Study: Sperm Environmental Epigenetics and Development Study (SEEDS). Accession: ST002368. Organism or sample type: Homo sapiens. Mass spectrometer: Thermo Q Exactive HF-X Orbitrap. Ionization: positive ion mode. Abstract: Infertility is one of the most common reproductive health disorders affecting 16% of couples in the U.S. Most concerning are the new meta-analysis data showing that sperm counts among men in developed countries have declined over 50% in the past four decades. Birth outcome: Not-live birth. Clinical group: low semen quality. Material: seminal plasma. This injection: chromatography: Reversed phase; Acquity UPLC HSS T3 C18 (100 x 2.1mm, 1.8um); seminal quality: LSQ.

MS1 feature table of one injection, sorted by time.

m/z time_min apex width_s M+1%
279.1930 14.48 6.0e5 25 -
339.2506 14.53 1.7e7 5 -
219.1744 14.53 5.5e6 6 -
313.2737 14.53 4.5e6 8 -
293.2087 14.53 3.6e6 8 17
285.2424 14.53 8.4e5 8 -
289.1774 14.55 2.0e6 8 -
164.9909 14.55 5.0e5 43 -
129.0304 14.58 1.0e7 14 -
234.0550 14.58 3.9e5 192 -
350.9875 14.58 3.3e5 66 -
315.1567 14.61 6.4e5 13 -
372.3473 14.63 5.1e6 5 23
139.0699 14.63 7.7e5 22 -
269.2086 14.66 2.0e6 6 -
117.9822 14.69 1.2e6 264 -
255.2319 14.71 6.6e5 13 -
153.0579 14.71 6.3e5 219 -
335.2192 14.71 5.9e5 14 -
164.9899 14.74 5.9e5 21 -
166.9808 14.74 4.4e5 31 -
321.2036 14.74 3.7e5 44 -
182.9507 14.74 3.4e5 150 -
101.0598 14.74 3.3e5 183 -
195.0869 14.76 4.9e5 19 -
312.3623 14.76 4.8e5 8 -
269.2085 14.79 3.4e6 6 -
155.9560 14.79 7.1e5 204 -
221.0117 14.79 5.3e5 192 -
122.9750 14.82 1.3e7 51 -
279.2318 14.82 1.9e6 11 -
319.2243 14.82 1.9e6 6 -
153.9589 14.82 1.8e6 209 -
196.0139 14.82 1.1e6 224 -
150.0085 14.82 9.9e5 187 -
317.2086 14.82 9.3e5 13 -
113.0710 14.82 3.8e5 475 -
166.0617 14.82 3.6e5 188 -
369.3516 14.84 2.9e6 39 31
344.3159 14.87 1.7e6 6 -
313.2348 14.87 1.2e6 8 -
370.3679 14.90 8.1e6 8 24
263.1981 14.90 8.6e5 24 -
343.2243 14.92 6.6e6 5 -
149.0160 14.92 4.7e5 32 -
311.2943 14.92 4.6e5 6 -
153.9772 14.92 4.4e5 192 -
120.9771 14.95 4.2e5 93 -
163.9876 14.98 1.6e7 19 -
133.0347 14.98 7.8e6 407 4
134.9966 14.98 3.0e6 40 -
219.0163 14.98 1.3e6 187 -
185.9851 14.98 8.7e5 167 -
186.9910 14.98 4.2e5 233 -
199.1694 15.03 7.8e6 5 -
111.1170 15.03 7.7e6 5 -
267.2291 15.03 5.3e5 22 -
127.0754 15.03 3.4e5 181 -
397.2926 15.05 2.7e6 5 -
163.9876 15.08 1.5e7 25 3
307.2243 15.08 1.6e6 6 -
163.1119 15.08 7.1e5 6 -
425.2147 15.11 1.3e7 5 -
395.2769 15.11 5.0e6 8 -
297.2425 15.11 1.2e6 10 -
186.9820 15.11 7.9e5 221 -
129.0304 15.13 1.3e7 33 -
319.2243 15.13 3.9e6 8 21
311.2191 15.13 1.8e6 6 -
156.9530 15.13 1.7e6 225 -
138.9518 15.13 3.9e5 178 -
752.8563 15.13 3.3e5 46 -
305.2470 15.16 8.5e6 6 -
283.2243 15.16 3.7e6 6 -
321.2399 15.16 3.3e6 8 15
759.8644 15.21 1.8e6 71 94
757.3698 15.21 4.0e5 109 -
758.8667 15.24 1.2e6 78 -
283.2243 15.29 3.8e6 6 -
164.9899 15.29 5.5e5 59 -
122.9750 15.32 1.4e7 25 -
757.8674 15.32 9.3e5 118 96
118.9791 15.35 1.6e7 14 -
73.0649 15.35 1.5e7 81 -
129.0304 15.35 1.3e7 14 -
121.9874 15.35 1.0e7 191 -
154.9558 15.35 5.0e6 226 -
327.2504 15.35 1.8e6 8 -
760.8647 15.35 1.1e6 68 53
281.2448 15.35 5.9e5 16 -
331.2242 15.37 1.6e6 6 -
443.2536 15.37 1.6e6 16 24
421.2715 15.37 1.6e6 16 -
759.3671 15.37 1.0e6 79 -
337.2348 15.37 4.5e5 13 -
598.8910 15.37 3.4e5 54 -
756.8695 15.40 4.4e5 93 -
228.2323 15.43 2.3e6 6 -
375.2508 15.43 1.2e6 5 -
283.2632 15.45 9.2e5 16 -
